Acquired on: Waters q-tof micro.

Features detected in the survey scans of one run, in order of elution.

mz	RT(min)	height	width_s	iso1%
453.431	7.80	3.2e3	2	-
915.744	7.80	1.3e3	3	-
737.565	7.80	4.3e3	2	57
158.964	7.81	1.8e3	15	-
1015.845	7.81	1.6e3	4	-
902.792	7.81	2.6e3	2	-
731.651	7.81	2.2e3	3	55
695.574	7.81	9.2e3	2	60
866.742	7.81	2.6e3	1	-
711.541	7.82	3.2e3	2	57
942.819	7.82	2.0e3	2	-
790.560	7.82	1.9e3	8	-
906.773	7.82	2.0e3	3	-
958.778	7.82	1.4e3	2	-
839.709	7.82	5.8e3	5	-
989.818	7.82	2.4e3	1	-
970.742	7.82	1.8e3	3	-
981.774	7.82	1.7e3	3	-
862.776	7.83	5.0e3	6	-
813.696	7.83	4.5e3	3	-
895.705	7.83	2.7e3	3	-
1038.874	7.83	2.5e3	6	34
868.702	7.83	1.8e3	1	-
1036.867	7.83	8.7e3	6	-
876.786	7.83	2.7e3	4	-
969.715	7.83	1.6e3	3	-
288.922	7.83	1.3e3	9	-
1060.867	7.84	3.7e3	3	71
855.684	7.84	3.3e3	4	70
989.834	7.84	2.0e3	2	-
897.781	7.84	1.6e3	2	-
992.847	7.84	6.0e3	7	-
1060.861	7.84	4.0e3	1	66
840.714	7.84	3.4e3	4	-
907.717	7.84	2.7e3	4	47
916.810	7.84	2.3e3	4	82
814.698	7.84	2.3e3	4	38
1015.860	7.84	1.9e3	3	-
829.669	7.84	3.2e3	3	40
962.822	7.84	3.0e3	5	-
916.798	7.84	1.8e3	4	-
326.377	7.84	1.4e3	10	-
1037.872	7.85	6.7e3	6	-
867.687	7.85	4.6e3	3	-
936.802	7.85	3.4e3	7	-
881.698	7.85	3.1e3	5	63
996.743	7.85	1.4e3	2	-
991.844	7.85	8.1e3	6	-
1062.880	7.85	3.3e3	3	58
742.650	7.86	6.7e3	2	61
1032.832	7.86	3.5e3	3	77
763.584	7.86	1.5e3	2	-
782.723	7.86	6.2e3	3	64
865.725	7.86	4.5e3	5	62
932.762	7.86	2.6e3	5	-
880.773	7.86	2.6e3	3	-
937.805	7.86	2.4e3	3	-
855.675	7.86	2.1e3	3	-
1032.868	7.86	1.4e3	3	-
887.784	7.86	9.4e3	15	-
1006.816	7.86	6.5e3	3	56
997.760	7.86	4.7e3	7	66
948.737	7.86	3.2e3	4	-
868.689	7.86	2.4e3	3	-
1026.847	7.86	1.9e3	6	-
813.684	7.86	1.8e3	2	-
722.508	7.86	1.6e3	8	-
948.831	7.86	1.5e3	3	-
978.840	7.87	9.1e3	9	-
993.847	7.87	2.2e3	4	-
866.734	7.87	2.4e3	3	-
1003.839	7.87	3.1e3	2	-
1018.865	7.87	2.5e3	4	-
980.855	7.87	2.3e3	7	-
917.758	7.88	2.6e3	2	-
863.781	7.88	2.0e3	6	-
922.755	7.88	1.5e3	2	-
962.814	7.89	2.5e3	5	-
983.799	7.89	1.7e3	2	-
604.539	7.89	1.4e3	1	-
907.702	7.89	1.5e3	1	-
891.741	7.90	3.0e3	6	75
933.734	7.90	2.0e3	4	-
933.779	7.90	1.4e3	3	-
886.786	7.90	1.1e4	11	-
922.715	7.90	2.4e3	3	28
918.756	7.90	1.6e3	7	-
1036.859	7.91	3.7e3	2	-
881.764	7.91	2.6e3	4	-
806.759	7.91	2.1e3	2	55
737.561	7.91	2.1e3	2	-
974.833	7.91	1.9e3	2	-
1043.870	7.91	1.6e3	1	59
708.510	7.91	1.4e3	4	-
716.634	7.91	6.8e3	2	53
721.591	7.91	3.4e3	2	-
907.720	7.91	2.8e3	3	60
906.748	7.91	2.2e3	2	-
942.819	7.91	2.1e3	3	-
918.786	7.91	1.9e3	2	-
1077.936	7.91	1.4e3	2	-
893.701	7.91	9.6e3	3	-
911.783	7.91	1.5e3	2	-
910.793	7.92	1.8e3	2	-
1000.843	7.92	1.5e3	1	-
738.567	7.92	1.3e3	2	-
958.819	7.92	1.1e4	3	68
1007.807	7.92	3.9e3	5	74
999.765	7.92	1.3e3	4	-
981.789	7.92	5.7e3	8	72
1023.775	7.92	2.9e3	2	83
957.781	7.93	3.0e3	3	-
980.834	7.93	2.4e3	3	-
1044.869	7.93	1.6e3	2	-
721.506	7.93	3.2e3	31	-
1017.859	7.93	2.7e3	7	-
943.771	7.93	2.3e3	3	68
974.813	7.93	2.0e3	2	-
964.831	7.95	3.4e3	2	-
1051.911	7.95	2.3e3	4	78
905.844	7.95	1.3e3	2	-
917.748	7.95	2.5e3	4	-
882.797	7.96	1.8e3	3	-
931.853	7.96	1.4e3	2	-
697.589	7.96	1.4e3	2	-
892.817	7.96	1.6e3	2	-
883.782	7.97	2.0e3	6	40
834.767	7.97	1.8e3	2	-
943.819	7.97	3.4e3	3	-
830.724	7.97	2.0e3	3	-
964.837	7.98	4.8e3	2	-
857.763	7.98	1.8e3	2	-
549.487	7.98	3.1e3	3	40
933.799	7.98	1.5e3	2	-
872.694	7.98	1.4e3	3	-
882.769	7.98	4.0e3	2	-
1028.864	7.98	3.6e3	4	76
908.777	7.98	2.7e3	2	-
1025.885	7.98	2.2e3	3	-
1007.822	7.98	1.7e3	1	-
666.618	7.99	3.6e3	3	59
671.572	7.99	2.5e3	2	38
371.360	7.99	1.5e3	4	-
931.864	7.99	1.5e3	2	-
943.769	7.99	1.4e3	2	-
917.744	7.99	1.4e3	4	-
852.786	7.99	4.9e3	4	-
577.519	7.99	4.3e3	9	41
825.765	7.99	9.3e3	3	27
964.831	7.99	4.4e3	4	-
998.852	7.99	3.4e3	3	-
1024.863	7.99	2.9e3	2	62
523.471	7.99	2.8e3	3	29
930.755	7.99	2.8e3	2	-
862.769	7.99	1.5e3	2	-
551.498	8.00	1.6e3	2	54
1007.798	8.00	1.4e3	2	-
938.817	8.00	8.2e3	5	-
817.667	8.00	5.0e3	2	61
933.770	8.00	3.4e3	2	-
826.784	8.00	2.2e3	2	-
790.559	8.00	1.8e3	7	-
999.856	8.00	2.5e3	3	-
872.712	8.01	2.2e3	2	-
551.504	8.01	2.0e3	3	-
326.377	8.01	1.4e3	4	-
692.634	8.02	7.7e3	3	60
982.794	8.02	2.7e3	2	-
990.846	8.02	2.4e3	3	-
914.817	8.02	1.9e3	1	-
371.356	8.02	1.5e3	3	-
697.588	8.02	2.3e3	3	51
1018.869	8.02	1.3e3	4	-
996.868	8.03	2.1e3	4	55
971.747	8.04	4.8e3	3	56
997.880	8.04	1.5e3	2	-
887.788	8.04	2.2e3	2	-
908.812	8.04	2.1e3	2	53
970.856	8.05	5.7e3	3	54
960.813	8.05	2.3e3	2	-
1019.870	8.05	1.5e3	1	-
929.752	8.05	5.7e3	2	-
945.734	8.05	4.0e3	2	59
603.538	8.05	1.4e3	3	-
722.510	8.06	1.4e3	2	-
993.860	8.06	1.1e4	4	70
1065.908	8.06	1.8e3	5	50
746.677	8.06	1.4e3	2	63
701.626	8.06	1.4e3	2	38
723.606	8.06	7.3e3	3	49
739.579	8.06	3.4e3	3	61
930.749	8.06	2.7e3	2	-
883.775	8.06	1.3e3	2	-
960.819	8.07	3.3e3	6	-
956.850	8.07	4.5e3	7	-
780.744	8.07	3.9e3	3	67
507.473	8.07	2.2e3	2	43
964.826	8.07	1.9e3	2	-
811.756	8.08	5.8e3	2	32
985.810	8.08	2.0e3	2	-
